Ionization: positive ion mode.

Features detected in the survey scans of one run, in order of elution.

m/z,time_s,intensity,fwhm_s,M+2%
744.118,56,4.6e1,2,-
198.088,56,4.3e1,2,-
143.036,56,4.1e1,6,-
397.043,56,3.8e1,3,-
276.122,56,3.8e1,4,-
396.036,56,3.5e1,4,-
842.075,56,3.1e1,3,-
397.050,57,5.2e1,5,-
542.065,57,4.8e1,3,-
227.065,57,4.5e1,3,-
662.123,57,3.7e1,3,-
499.954,57,3.6e1,4,-
265.018,57,7.0e1,5,-
264.019,57,5.9e1,5,-
130.087,58,1.0e2,3,-
641.073,58,3.7e1,4,-
174.893,58,3.9e1,3,-
495.017,59,5.0e1,7,-
460.208,59,5.3e1,5,-
118.087,60,1.2e2,5,-
495.012,61,4.5e1,4,-
230.993,62,7.2e1,12,-
437.954,63,5.0e1,13,-
141.959,63,6.8e1,8,-
756.078,64,6.3e1,7,-
622.034,66,3.4e1,7,-
320.042,67,6.9e1,15,-
620.006,67,6.0e1,16,-
437.954,68,5.0e1,13,-
336.003,68,3.4e1,9,-
812.958,68,3.1e1,5,-
677.083,70,7.2e1,7,-
543.130,70,3.3e1,5,-
677.076,70,6.7e1,8,-
810.950,70,5.4e1,14,-
397.994,71,4.9e1,8,-
810.963,71,6.4e1,4,-
620.015,71,6.2e1,5,-
639.123,71,5.4e1,8,-
340.085,71,3.4e1,5,-
